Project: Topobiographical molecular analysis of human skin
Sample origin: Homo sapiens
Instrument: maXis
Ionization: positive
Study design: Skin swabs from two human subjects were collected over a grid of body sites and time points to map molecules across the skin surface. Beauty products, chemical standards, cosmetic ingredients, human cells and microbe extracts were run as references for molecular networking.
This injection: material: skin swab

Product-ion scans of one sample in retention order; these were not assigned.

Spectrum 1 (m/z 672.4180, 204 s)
97.069:6 111.045:10 133.086:7 137.058:5 155.071:5 177.111:9 217.104:8 239.144:5 243.121:7 261.137:11 305.156:5 327.210:5 349.179:9 393.212:6 435.232:6 437.238:12 525.287:12 569.324:9 635.325:8 655.386:6 663.900:27 664.400:22 664.899:14 665.411:5 666.373:14 666.871:11 667.371:10 672.409:100

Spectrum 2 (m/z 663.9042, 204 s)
133.087:24 134.090:5 173.076:8 175.095:7 177.115:5 195.121:5 239.141:9 283.170:8 288.150:5 305.151:5 393.216:12 437.240:6 449.420:6 463.265:5 481.260:9 525.780:5 547.801:6 569.312:6 600.865:5 633.871:5 635.313:7 635.799:5 640.259:5 654.885:5 655.389:21 655.889:12 656.379:9 663.896:100

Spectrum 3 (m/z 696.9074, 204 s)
95.047:14 133.086:30 190.127:10 261.130:14 349.187:10 360.047:11 393.207:13 437.236:18 438.239:11 459.273:13 463.282:14 477.212:14 481.256:23 525.283:11 526.288:12 582.158:10 655.323:10 677.421:10 677.897:14 685.914:24 686.408:13 687.117:10 688.384:23 689.395:12 694.426:82 694.929:55 695.313:10 696.900:100

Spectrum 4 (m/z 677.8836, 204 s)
133.085:13 177.114:6 217.110:7 261.125:7 294.170:5 305.157:6 331.177:4 349.184:5 350.195:4 393.212:5 437.234:10 481.256:7 525.290:5 570.314:4 666.375:10 666.876:19 667.382:4 674.357:32 674.884:100 675.391:66 675.888:36

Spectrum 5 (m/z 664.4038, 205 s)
91.046:7 111.047:12 117.050:8 133.085:19 137.062:10 144.082:7 155.069:6 177.113:12 199.088:8 245.129:7 283.179:7 288.702:9 307.145:7 324.860:7 331.183:6 338.181:7 445.253:8 525.287:8 532.953:7 544.842:10 607.139:7 609.272:8 619.868:8 655.378:23 655.880:11 656.388:8 660.090:7 664.395:100

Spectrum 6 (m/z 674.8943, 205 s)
111.044:4 133.085:16 155.072:5 177.114:7 217.103:5 218.117:4 287.148:11 331.169:7 349.174:5 393.210:5 437.238:13 438.247:5 481.260:10 482.261:6 525.284:9 547.271:5 613.348:6 655.377:6 655.876:10 663.895:12 664.399:16 664.905:9 666.379:22 666.872:8 667.373:10 672.407:33 672.909:43 674.885:100

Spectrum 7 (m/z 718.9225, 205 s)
99.045:13 131.072:18 133.088:23 137.062:16 155.070:24 157.082:14 177.114:31 199.099:18 331.172:23 393.208:19 437.235:17 481.263:47 482.270:16 525.286:24 575.280:14 662.283:19 685.846:15 695.423:17 697.371:17 707.923:19 708.427:30 708.919:29 709.400:16 710.398:44 710.908:16 715.850:14 716.435:100 716.936:77

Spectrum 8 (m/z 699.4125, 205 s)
99.041:6 111.043:8 133.087:12 177.112:6 195.096:5 243.126:8 261.128:6 287.144:7 305.164:14 307.177:5 331.172:6 349.183:8 393.213:6 437.236:14 481.260:9 525.295:10 569.319:6 613.336:10 677.346:7 688.383:18 688.885:34 689.400:6 696.370:25 696.448:8 696.753:6 696.898:100 697.404:82 697.902:35

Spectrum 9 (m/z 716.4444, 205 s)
131.073:6 133.088:21 223.126:6 283.179:6 332.183:6 358.943:6 366.927:6 393.212:13 419.244:8 437.246:7 438.243:6 481.267:14 525.282:11 538.323:6 566.270:6 569.321:7 635.359:7 671.334:7 674.377:7 674.873:6 678.048:8 688.379:10 707.938:14 708.428:13 710.391:9 710.892:10 711.246:6 716.435:100

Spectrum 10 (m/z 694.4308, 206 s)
117.093:4 133.085:15 155.070:4 173.077:5 177.114:10 181.087:6 195.121:5 201.112:4 221.114:4 305.160:5 349.184:6 371.229:4 375.205:9 393.209:8 437.236:6 459.225:5 481.269:13 482.268:4 507.269:4 525.285:8 569.311:6 685.912:43 686.413:18 687.416:9 688.390:16 688.891:11 689.389:7 694.422:100

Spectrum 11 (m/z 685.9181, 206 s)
99.041:4 111.044:4 124.077:4 133.085:9 134.090:5 157.087:4 199.124:6 217.102:5 221.145:5 283.146:4 283.179:12 287.157:9 349.178:6 375.195:6 393.209:5 437.234:8 463.265:6 525.304:5 528.163:4 536.300:5 557.895:4 677.400:9 677.903:7 678.397:6 678.897:8 683.402:4 683.843:4 685.908:100

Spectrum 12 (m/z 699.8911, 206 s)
133.086:8 349.181:5 393.208:8 437.238:8 438.244:5 479.242:4 481.257:5 525.288:6 591.352:4 688.388:13 688.891:12 689.396:8 689.893:4 696.363:11 696.898:78 697.055:4 697.402:100 697.905:29 699.882:85

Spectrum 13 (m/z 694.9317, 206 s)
124.081:5 133.086:18 144.072:8 166.099:9 199.097:9 261.136:8 274.142:5 305.154:14 349.184:5 393.217:9 419.224:6 437.236:15 481.271:19 525.285:6 563.251:5 591.311:7 592.314:5 635.320:5 641.346:5 655.527:5 677.893:5 685.906:27 686.409:14 686.912:10 688.384:15 688.888:23 689.393:5 694.925:100

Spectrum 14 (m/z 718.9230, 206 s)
99.041:6 112.052:6 131.072:6 133.087:14 155.095:6 166.091:6 199.095:6 393.214:5 419.222:8 459.307:6 466.120:5 569.330:6 624.865:6 633.221:8 678.172:7 689.329:6 691.431:6 696.887:8 697.375:6 699.899:7 707.914:10 708.917:7 710.406:9 710.896:11 716.361:6 716.438:42 716.936:38 718.915:100

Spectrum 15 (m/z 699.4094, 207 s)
113.064:10 133.087:15 177.114:8 199.105:7 217.101:8 261.126:8 331.182:8 349.183:7 375.196:8 393.208:9 419.227:7 481.262:10 507.291:9 525.289:13 551.314:7 635.319:7 669.250:7 669.852:7 688.390:26 688.889:14 689.390:6 690.415:9 695.426:8 695.921:7 696.368:42 696.900:100 697.403:90 697.900:70

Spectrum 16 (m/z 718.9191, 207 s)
95.048:4 111.044:5 133.085:22 137.058:6 138.068:3 173.084:4 177.112:8 239.150:4 261.132:7 305.156:6 331.172:5 393.212:8 419.236:5 437.238:7 481.259:8 525.297:7 699.898:4 707.913:9 708.424:10 708.930:6 709.443:4 710.400:13 710.902:7 711.399:9 716.440:64 716.939:33 717.312:4 718.910:100

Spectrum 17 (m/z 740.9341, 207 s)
133.086:15 137.061:19 166.091:9 178.111:10 188.109:8 287.139:10 327.205:12 349.188:16 393.205:20 437.240:10 481.259:17 547.258:9 569.308:10 629.639:9 646.528:9 653.326:9 693.815:11 710.896:11 716.920:9 718.406:10 729.934:18 731.908:10 732.413:15 736.887:10 738.280:10 738.445:67 738.944:40 740.928:100

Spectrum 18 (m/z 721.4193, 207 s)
133.085:11 177.113:4 239.153:5 261.133:5 305.155:6 331.170:5 349.184:6 437.239:7 481.266:5 525.284:6 569.311:8 591.296:4 708.923:4 710.404:11 710.893:9 717.438:6 717.956:4 718.384:29 718.914:100 719.417:59 719.918:35

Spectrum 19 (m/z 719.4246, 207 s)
111.042:7 133.087:30 134.088:5 177.110:7 217.105:5 221.141:7 239.143:7 261.132:6 305.163:9 331.171:6 371.220:8 375.199:7 393.208:9 437.234:14 463.259:6 481.261:22 569.323:5 697.367:6 707.920:21 708.421:15 708.940:10 710.401:12 710.897:14 711.409:11 716.436:73 716.938:100 717.438:28 717.717:8

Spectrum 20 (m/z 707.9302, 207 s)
99.047:6 111.043:10 133.086:24 180.074:5 195.124:9 197.076:6 305.162:6 323.271:6 393.205:6 403.742:6 476.049:5 481.266:7 525.279:5 549.218:6 569.312:6 581.343:5 633.386:6 638.138:5 657.371:5 674.352:5 685.852:6 688.390:5 688.875:6 699.420:19 699.900:6 699.976:5 705.893:8 707.925:100

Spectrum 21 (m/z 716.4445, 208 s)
113.057:4 133.087:18 137.058:8 177.113:7 217.097:5 244.138:5 287.150:6 288.169:5 305.163:9 349.183:10 375.212:5 393.209:7 437.234:5 481.266:12 508.291:5 525.291:7 569.316:8 623.344:5 657.381:5 681.388:5 707.918:9 708.427:19 708.918:6 709.426:8 710.401:15 710.901:7 711.399:7 716.435:100

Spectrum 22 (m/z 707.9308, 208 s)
87.043:8 117.089:12 133.086:20 134.090:10 153.050:13 175.101:8 177.114:12 195.125:9 393.213:8 437.243:14 459.277:8 481.271:13 482.265:8 510.822:9 523.313:10 525.292:15 567.288:8 593.297:10 597.639:9 625.082:8 671.427:10 687.445:10 699.406:16 699.458:10 705.035:8 705.366:8 705.425:9 707.922:100

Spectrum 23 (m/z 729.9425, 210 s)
95.050:6 113.060:6 133.085:21 153.081:8 156.075:7 159.100:9 177.112:7 201.124:8 347.153:7 457.276:7 527.765:7 569.317:13 613.348:7 643.341:7 647.473:10 652.674:7 656.224:7 669.234:7 676.899:7 685.892:7 688.399:7 712.168:8 721.413:7 721.920:13 722.905:7 725.885:7 726.859:7 729.938:100

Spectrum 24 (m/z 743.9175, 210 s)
91.044:5 111.046:5 122.070:7 133.085:12 177.111:7 349.185:6 376.208:6 393.205:5 421.196:5 433.199:6 437.237:6 479.250:5 497.233:6 525.284:5 569.322:21 696.970:7 697.348:7 719.440:6 732.411:8 732.910:14 733.404:13 733.474:6 739.935:5 740.391:13 740.920:66 741.428:76 741.929:36 743.911:100

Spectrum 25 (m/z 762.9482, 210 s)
132.077:5 133.086:23 155.070:6 156.075:5 177.112:8 305.160:7 332.182:7 415.860:5 419.219:7 455.242:5 481.267:6 503.264:6 525.286:7 653.346:5 677.690:6 684.830:5 693.908:5 706.328:6 744.000:5 747.828:5 751.947:12 752.439:15 754.419:7 754.458:10 754.936:8 760.461:65 760.963:59 762.937:100

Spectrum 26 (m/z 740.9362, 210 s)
111.047:12 125.062:12 133.087:45 138.063:13 153.049:14 155.068:11 177.112:26 181.089:12 239.149:18 243.126:11 309.183:11 419.223:11 437.242:11 481.263:22 492.780:13 525.290:13 674.686:12 677.395:12 679.865:13 682.709:12 690.411:13 729.930:21 733.405:11 734.949:12 736.794:11 738.445:46 738.949:100 739.131:13

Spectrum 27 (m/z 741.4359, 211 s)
99.046:11 117.091:20 132.077:11 133.087:43 137.057:12 144.072:12 177.114:17 201.112:12 287.152:13 328.193:12 408.743:12 525.281:18 580.355:13 613.339:13 616.561:11 672.483:12 696.744:11 707.925:12 721.403:11 729.940:24 731.251:12 732.925:11 738.110:12 738.244:12 738.448:57 738.949:15 739.440:29 741.432:100

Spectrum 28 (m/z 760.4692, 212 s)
119.042:38 133.087:93 134.091:38 166.094:40 216.924:35 261.130:40 305.148:65 337.110:33 419.240:35 437.240:38 438.244:58 507.284:55 525.286:100 551.288:55 552.298:37 569.373:42 570.992:33 603.832:38 652.323:33 667.456:37 672.669:33 677.437:42 706.772:38 711.940:37 728.904:37 752.459:75 752.953:62 755.412:37

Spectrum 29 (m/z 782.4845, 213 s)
103.040:12 113.058:12 133.085:40 144.072:14 242.110:13 261.123:12 283.179:15 287.152:12 327.204:15 353.206:21 371.234:13 375.198:15 384.213:13 437.239:18 460.283:14 461.252:13 481.264:24 507.282:26 519.232:13 604.335:14 609.336:16 610.254:16 774.468:18 774.961:16 776.423:15 777.958:13 780.644:14 782.473:100

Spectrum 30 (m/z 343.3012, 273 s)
105.034:8 163.075:14 164.917:5 183.166:8 240.233:100 241.238:17 241.272:8 285.932:8 301.167:8 341.795:8 343.305:15
